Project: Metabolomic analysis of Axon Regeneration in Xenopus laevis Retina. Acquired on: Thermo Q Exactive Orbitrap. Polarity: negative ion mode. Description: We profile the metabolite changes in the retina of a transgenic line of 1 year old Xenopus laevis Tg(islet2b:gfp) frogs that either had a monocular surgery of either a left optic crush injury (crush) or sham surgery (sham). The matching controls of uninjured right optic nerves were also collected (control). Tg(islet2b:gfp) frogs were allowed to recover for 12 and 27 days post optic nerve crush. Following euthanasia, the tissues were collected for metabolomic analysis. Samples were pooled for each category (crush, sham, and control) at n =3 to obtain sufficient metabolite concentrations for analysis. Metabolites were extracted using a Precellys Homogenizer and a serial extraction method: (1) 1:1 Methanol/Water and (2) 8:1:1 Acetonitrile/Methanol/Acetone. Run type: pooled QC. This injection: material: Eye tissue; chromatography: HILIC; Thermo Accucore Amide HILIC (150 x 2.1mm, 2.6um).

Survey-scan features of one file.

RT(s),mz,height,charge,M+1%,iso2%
809,411.6533,2.4e3,-,-,-
809,432.5826,1.7e3,-,-,-
809,279.8669,1.6e3,-,-,-
809,473.7070,1.3e3,-,-,-
809,206.9442,1.3e3,-,-,-
809,146.9378,8.5e2,-,-,-
809,185.8651,8.1e2,-,-,-
809,181.8992,7.7e2,-,-,-
809,129.0547,7.2e2,-,-,-
809,154.8799,7.0e2,-,-,-
811,197.8025,5.9e3,-,-,-
811,467.7158,4.5e3,-,-,-
811,197.8130,4.3e3,-,-,-
811,179.8414,2.9e3,-,-,-
811,156.0559,2.0e3,-,-,-
811,298.0966,1.8e3,-,-,-
811,181.8368,1.4e3,-,-,-
811,182.8961,1.3e3,-,-,-
811,156.8859,1.1e3,-,-,-
811,416.6087,1.1e3,-,-,-
811,201.1223,1.0e3,-,-,-
811,217.8653,6.1e2,-,-,-
813,198.8080,1.7e4,-,-,-
813,187.8605,9.1e3,-,-,-
813,140.9118,6.5e3,-,-,-
813,162.8414,6.4e3,-,-,-
813,469.7129,5.2e3,-,-,-
813,173.0844,3.7e3,-,-,-
813,445.6757,3.5e3,-,-,-
813,471.7099,3.1e3,-,-,-
813,176.8166,7.7e2,-,-,-
813,70.6243,3.3e2,-,-,-
814,92.9268,1.0e4,-,-,-
814,102.9556,8.8e3,-,-,-
814,94.9238,6.8e3,-,-,-
814,197.8121,5.2e3,-,-,-
814,262.9763,4.4e3,-,-,-
814,330.9640,3.1e3,-,-,-
814,415.6473,2.0e3,-,-,-
814,465.7190,1.9e3,-,-,-
814,332.9223,1.7e3,-,-,-
814,163.8462,1.7e3,-,-,-
814,195.8177,1.6e3,-,-,-
814,162.9118,1.3e3,-,-,-
814,229.8840,1.2e3,-,-,-
814,172.8706,1.2e3,-,-,-
814,195.8028,1.1e3,-,-,-
814,211.8305,1.0e3,-,-,-
814,185.8861,9.3e2,-,-,-
814,208.8368,9.2e2,-,-,-
814,206.8399,8.4e2,-,-,-
814,412.9671,7.7e2,-,-,-
814,272.0625,7.7e2,-,-,-
814,430.5858,6.6e2,-,-,-
814,219.8006,4.9e2,-,-,-
814,211.0584,4.1e2,-,-,-
819,215.8682,1.0e3,-,-,-
820,87.7262,9.5e2,-,-,-
822,107.9927,5.4e3,-,-,-
824,92.9268,1.2e4,-,-,-
824,102.9557,9.5e3,-,-,-
824,94.9239,9.4e3,-,-,-
824,87.7217,1.1e3,-,-,-
824,90.9791,8.8e2,-,-,-
824,340.6839,6.4e2,-,-,-
826,180.9725,1.9e4,-,-,-
826,128.9586,1.6e4,-,-,-
826,127.0003,1.1e4,-,-,-
826,196.8109,1.0e4,1,7,-
826,223.8493,9.5e3,-,-,-
826,160.8428,9.0e3,1,20,-
826,286.0812,7.5e3,-,-,-
826,140.9118,7.4e3,-,-,-
826,164.8386,7.3e3,-,-,-
826,129.9748,5.8e3,-,-,-
826,124.0063,3.8e3,-,-,-
826,330.9640,3.7e3,-,-,-
826,179.9022,3.3e3,-,-,-
826,171.8703,3.2e3,-,-,-
826,189.9311,3.0e3,-,-,-
826,89.0232,2.8e3,-,-,-
826,166.8343,2.4e3,-,-,-
826,217.8598,2.3e3,-,-,-
826,265.8511,2.2e3,-,-,-
826,203.8440,2.0e3,-,-,-
826,281.8639,1.8e3,-,-,-
826,96.9589,1.5e3,-,-,-
826,267.8482,1.3e3,-,-,-
826,789.5042,1.2e3,-,-,-
826,182.8995,9.7e2,-,-,-
826,267.9531,8.6e2,-,-,-
826,87.7232,7.4e2,-,-,-
826,634.9130,4.3e2,-,-,-
827,135.9700,4.7e3,-,-,-
827,177.8442,3.4e3,-,-,-
827,136.8907,3.1e3,-,-,-
829,91.0013,1.0e4,-,-,-
829,94.9893,4.8e3,-,-,-
829,75.0075,1.3e3,-,-,-
829,142.8957,1.1e3,-,-,-
832,80.9731,3.1e3,-,-,-
832,104.9527,3.0e3,-,-,-
834,188.8970,1.3e4,-,-,-
834,136.8908,1.1e4,-,-,-
834,190.8941,7.8e3,-,-,-
834,167.8360,6.7e3,-,-,-
834,182.0220,5.8e3,-,-,-
834,171.8312,1.7e3,-,-,-
834,326.0582,1.2e3,-,-,-
834,293.0896,1.1e3,-,-,-
834,172.0821,1.1e3,-,-,-
834,249.0994,8.4e2,-,-,-
834,200.8680,6.3e2,-,-,-
836,186.1031,6.6e3,-,-,-
836,114.0163,1.1e3,-,-,-
838,316.9482,4.5e3,-,-,-
838,150.8858,3.1e3,-,-,-
838,279.8669,1.7e3,-,-,-
838,172.9406,1.6e3,-,-,-
838,243.7552,1.2e3,-,-,-
838,210.8421,1.2e3,-,-,-
838,129.0547,8.8e2,-,-,-
838,267.8484,7.6e2,-,-,-
838,222.8527,7.1e2,-,-,-
838,220.8564,6.8e2,-,-,-
838,188.8607,6.1e2,-,-,-
838,154.9180,6.0e2,-,-,-
838,248.3812,3.3e2,-,-,-
839,134.8649,2.3e4,-,-,-
839,164.8354,2.1e4,-,-,-
839,128.9586,1.7e4,-,-,-
839,259.8165,1.6e4,-,-,-
839,161.8415,1.5e4,-,-,-
839,159.8444,1.5e4,-,-,-
839,198.8080,1.5e4,-,-,-
839,127.0003,1.3e4,-,-,-
839,196.8110,1.2e4,-,-,-
839,248.9606,1.2e4,-,-,-
839,140.9119,1.0e4,-,-,-
839,164.8387,9.1e3,-,-,-
839,209.8335,8.3e3,-,-,-
839,129.9748,7.3e3,-,-,-
839,203.7987,6.4e3,-,-,-
839,142.9089,6.3e3,-,-,-
839,135.9701,5.6e3,-,-,-
839,197.8026,5.2e3,-,-,-
839,170.9436,4.6e3,-,-,-
839,231.9316,4.4e3,-,-,-
839,238.9317,4.3e3,-,-,-
839,108.9008,4.0e3,-,-,-
839,124.0064,3.8e3,-,-,-
839,330.9641,3.7e3,-,-,-
839,264.9347,3.7e3,-,-,-
839,253.8270,3.4e3,-,-,-
839,256.8221,3.3e3,-,-,-
839,469.7130,3.1e3,-,-,-
839,166.8359,3.1e3,-,-,-
839,196.9466,3.0e3,-,-,-
839,258.8193,3.0e3,-,-,-
839,138.8592,2.8e3,-,-,-
839,171.8703,2.5e3,-,-,-
839,137.0082,2.3e3,-,-,-
839,384.9359,2.0e3,-,-,-
839,120.9268,1.9e3,-,-,-
839,174.9555,1.8e3,-,-,-
839,188.9712,1.4e3,-,-,-
839,116.9714,1.4e3,-,-,-
839,398.9514,1.3e3,-,-,-
839,228.9028,1.3e3,-,-,-
839,215.8683,1.2e3,-,-,-
839,278.9504,1.1e3,-,-,-
839,154.8799,1.1e3,-,-,-
839,346.9378,1.0e3,-,-,-
839,240.9288,9.9e2,-,-,-
839,229.8840,9.9e2,-,-,-
839,206.9442,9.5e2,-,-,-
839,209.0413,9.2e2,-,-,-
839,197.7331,7.8e2,-,-,-
839,237.8614,7.8e2,-,-,-
839,452.9234,7.7e2,-,-,-
839,152.0015,7.7e2,-,-,-
839,210.9624,7.5e2,-,-,-
839,249.9423,6.4e2,-,-,-
839,125.8720,5.6e2,-,-,-
839,120.0373,5.5e2,-,-,-
841,94.9893,5.8e3,-,-,-
841,105.0174,2.7e3,-,-,-
841,88.0028,2.6e3,-,-,-
841,96.9864,2.1e3,-,-,-
841,97.9639,1.0e3,-,-,-
841,87.7271,9.2e2,-,-,-
841,172.0275,5.7e2,-,-,-
841,135.0290,5.4e2,-,-,-
841,143.0220,4.4e2,-,-,-
843,202.8021,2.4e3,-,-,-
843,163.8462,1.5e3,-,-,-
843,258.9914,1.3e3,-,-,-
843,233.9182,1.2e3,-,-,-
843,141.0160,4.1e2,-,-,-
844,164.8355,2.3e4,-,-,-
